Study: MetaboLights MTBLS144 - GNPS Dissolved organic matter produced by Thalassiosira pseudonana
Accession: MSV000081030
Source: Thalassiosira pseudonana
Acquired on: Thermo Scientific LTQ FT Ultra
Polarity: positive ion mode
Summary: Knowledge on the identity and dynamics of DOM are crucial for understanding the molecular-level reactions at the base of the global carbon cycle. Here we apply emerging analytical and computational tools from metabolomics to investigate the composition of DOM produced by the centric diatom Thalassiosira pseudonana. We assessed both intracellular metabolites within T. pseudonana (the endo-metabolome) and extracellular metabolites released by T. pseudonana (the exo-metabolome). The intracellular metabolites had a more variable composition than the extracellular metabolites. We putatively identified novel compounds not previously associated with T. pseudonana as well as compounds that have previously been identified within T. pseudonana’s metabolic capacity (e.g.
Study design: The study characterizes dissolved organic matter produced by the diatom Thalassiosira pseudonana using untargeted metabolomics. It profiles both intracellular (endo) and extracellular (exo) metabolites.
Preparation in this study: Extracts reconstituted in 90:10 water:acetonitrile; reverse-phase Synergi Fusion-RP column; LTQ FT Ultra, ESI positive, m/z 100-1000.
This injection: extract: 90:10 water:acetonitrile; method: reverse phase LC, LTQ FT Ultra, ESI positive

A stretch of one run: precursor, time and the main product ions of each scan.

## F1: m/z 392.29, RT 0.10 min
mz 149.0126 intens 10000; mz 150.0339 intens 408; mz 166.9456 intens 2410; mz 278.9522 intens 1809

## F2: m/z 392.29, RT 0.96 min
mz 149.0253 intens 10000; mz 150.0238 intens 622; mz 166.9552 intens 2654; mz 278.9158 intens 2003

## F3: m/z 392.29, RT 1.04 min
mz 149.0046 intens 10000; mz 150.0080 intens 610; mz 166.9917 intens 2218; mz 278.9126 intens 1844

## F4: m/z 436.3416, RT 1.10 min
mz 149.0455 intens 1131; mz 166.9685 intens 214; mz 260.1945 intens 301; mz 278.9427 intens 499; mz 288.9321 intens 371; mz 391.0641 intens 10000; mz 394.6839 intens 237

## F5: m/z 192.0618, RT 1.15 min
mz 145.0132 intens 2488; mz 149.9041 intens 10000; mz 150.9269 intens 9004; mz 156.0457 intens 240

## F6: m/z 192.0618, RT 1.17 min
mz 144.9513 intens 1973; mz 149.9352 intens 4961; mz 150.9756 intens 10000; mz 155.0837 intens 238; mz 155.9323 intens 282

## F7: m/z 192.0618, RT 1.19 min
mz 144.9464 intens 2050; mz 149.9090 intens 3223; mz 150.9326 intens 10000; mz 154.9686 intens 320; mz 156.0193 intens 261

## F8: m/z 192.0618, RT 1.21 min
mz 145.0292 intens 2111; mz 149.9167 intens 3811; mz 150.9750 intens 10000; mz 154.8966 intens 591; mz 155.9089 intens 336

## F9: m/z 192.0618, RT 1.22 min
mz 136.1420 intens 298; mz 144.9463 intens 1769; mz 149.9611 intens 4250; mz 150.9346 intens 10000; mz 156.0420 intens 242

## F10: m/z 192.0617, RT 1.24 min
mz 145.0914 intens 1277; mz 149.9833 intens 4497; mz 150.9525 intens 10000; mz 156.1138 intens 246

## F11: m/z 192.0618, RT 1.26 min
mz 123.0993 intens 232; mz 135.8427 intens 330; mz 144.9986 intens 1033; mz 149.9491 intens 6812; mz 150.9120 intens 10000; mz 151.9554 intens 424

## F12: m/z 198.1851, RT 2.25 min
mz 83.1017 intens 5093; mz 93.1219 intens 1536; mz 97.1232 intens 3464; mz 107.1094 intens 2173; mz 121.0877 intens 2117; mz 128.0244 intens 1539; mz 134.9931 intens 1652; mz 155.9873 intens 3830; mz 156.9470 intens 10000; mz 161.1080 intens 3119

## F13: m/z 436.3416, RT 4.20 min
mz 149.0487 intens 1199; mz 278.8967 intens 665; mz 288.9398 intens 331; mz 391.0634 intens 10000

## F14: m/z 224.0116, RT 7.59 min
mz 177.0804 intens 595; mz 178.0564 intens 1173; mz 179.9998 intens 352; mz 181.0428 intens 248; mz 182.0039 intens 1526; mz 182.9072 intens 10000; mz 183.8514 intens 482; mz 195.1519 intens 352

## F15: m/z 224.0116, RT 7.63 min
mz 105.0631 intens 306; mz 149.0831 intens 205; mz 176.9915 intens 459; mz 177.8967 intens 1049; mz 181.1227 intens 324; mz 181.9436 intens 1068; mz 182.9472 intens 10000; mz 183.9250 intens 384

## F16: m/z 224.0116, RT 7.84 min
mz 105.0447 intens 224; mz 151.0443 intens 210; mz 176.9557 intens 421; mz 178.0842 intens 1053; mz 179.0476 intens 226; mz 180.9394 intens 428; mz 182.0054 intens 1409; mz 182.9272 intens 10000; mz 183.8593 intens 505; mz 195.1277 intens 331

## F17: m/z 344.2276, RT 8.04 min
mz 133.0353 intens 10000; mz 177.0689 intens 3630; mz 195.0482 intens 243; mz 221.0253 intens 1266; mz 239.0492 intens 1801; mz 264.9707 intens 272; mz 283.1212 intens 1731; mz 309.1453 intens 444

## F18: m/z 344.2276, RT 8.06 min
mz 133.0635 intens 10000; mz 177.0737 intens 3320; mz 195.1549 intens 308; mz 221.0211 intens 1364; mz 239.1210 intens 1610; mz 283.1441 intens 1658; mz 302.9337 intens 243; mz 309.0498 intens 684

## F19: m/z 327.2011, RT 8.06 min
mz 133.0681 intens 10000; mz 177.0167 intens 3262; mz 195.0313 intens 341; mz 221.0604 intens 1261; mz 239.0291 intens 1772; mz 264.9973 intens 392; mz 281.0641 intens 276; mz 283.1258 intens 1432; mz 284.9916 intens 599; mz 285.8023 intens 1644

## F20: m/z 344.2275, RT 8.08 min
mz 133.0536 intens 10000; mz 177.0659 intens 3457; mz 195.0435 intens 305; mz 221.0641 intens 1511; mz 239.0493 intens 2069; mz 264.9804 intens 282; mz 283.1120 intens 1948; mz 302.8537 intens 406; mz 309.1718 intens 453

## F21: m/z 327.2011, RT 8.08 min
mz 133.0567 intens 10000; mz 177.0893 intens 3276; mz 195.0216 intens 464; mz 221.0652 intens 1340; mz 239.1046 intens 1578; mz 265.1067 intens 417; mz 283.1946 intens 1560; mz 284.9174 intens 373; mz 285.7794 intens 2114

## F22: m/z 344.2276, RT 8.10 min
mz 133.0421 intens 10000; mz 177.0729 intens 3462; mz 195.1661 intens 263; mz 221.0692 intens 1548; mz 239.0904 intens 2062; mz 265.0453 intens 317; mz 283.1310 intens 1815; mz 297.0218 intens 243; mz 302.8434 intens 335; mz 309.0111 intens 569

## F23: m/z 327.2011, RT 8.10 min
mz 133.0876 intens 10000; mz 177.0832 intens 3574; mz 221.0595 intens 1126; mz 239.0842 intens 2346; mz 270.3168 intens 408; mz 280.9477 intens 343; mz 283.0493 intens 2008; mz 284.9938 intens 662; mz 285.7617 intens 3994; mz 286.7563 intens 748

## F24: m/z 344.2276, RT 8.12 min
mz 133.0851 intens 10000; mz 177.0844 intens 3101; mz 195.1297 intens 221; mz 214.9824 intens 406; mz 221.0340 intens 1461; mz 239.1426 intens 1715; mz 265.1371 intens 200; mz 283.1100 intens 1906; mz 302.8742 intens 615; mz 309.2073 intens 451

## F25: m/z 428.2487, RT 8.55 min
mz 133.1112 intens 3782; mz 155.0722 intens 8115; mz 199.0418 intens 3979; mz 242.9892 intens 3899; mz 261.0528 intens 10000; mz 287.1360 intens 6064; mz 305.0390 intens 6230; mz 323.1188 intens 9062; mz 367.1428 intens 9297; mz 393.2744 intens 3936

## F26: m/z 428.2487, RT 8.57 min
mz 133.0641 intens 5171; mz 155.1159 intens 5718; mz 195.0362 intens 4766; mz 243.2063 intens 6270; mz 261.0353 intens 7212; mz 268.9733 intens 4822; mz 287.1485 intens 7935; mz 305.2344 intens 8667; mz 323.0408 intens 9556; mz 367.1720 intens 10000

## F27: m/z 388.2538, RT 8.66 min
mz 133.0464 intens 10000; mz 177.0797 intens 8242; mz 221.0095 intens 2245; mz 239.0923 intens 881; mz 265.0125 intens 2249; mz 283.0933 intens 3389; mz 309.0616 intens 396; mz 327.0793 intens 3594; mz 346.9309 intens 377; mz 353.0795 intens 1703

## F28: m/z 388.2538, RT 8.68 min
mz 131.1403 intens 328; mz 133.0093 intens 10000; mz 177.0361 intens 7461; mz 221.0531 intens 1984; mz 239.0163 intens 568; mz 264.9745 intens 1829; mz 283.1270 intens 3738; mz 309.2466 intens 439; mz 327.0363 intens 3501; mz 353.0679 intens 1676

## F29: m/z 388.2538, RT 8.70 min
mz 133.0727 intens 10000; mz 177.0090 intens 6689; mz 195.0775 intens 343; mz 221.0755 intens 1802; mz 239.0641 intens 593; mz 265.1057 intens 1548; mz 283.1358 intens 3254; mz 309.0638 intens 437; mz 327.0844 intens 3276; mz 352.9746 intens 1458

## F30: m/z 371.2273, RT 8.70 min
mz 133.0972 intens 10000; mz 177.0569 intens 6392; mz 195.2044 intens 361; mz 221.0711 intens 2229; mz 239.1122 intens 1069; mz 265.1034 intens 1111; mz 283.0587 intens 3696; mz 309.0269 intens 347; mz 323.9511 intens 331; mz 327.1393 intens 3511
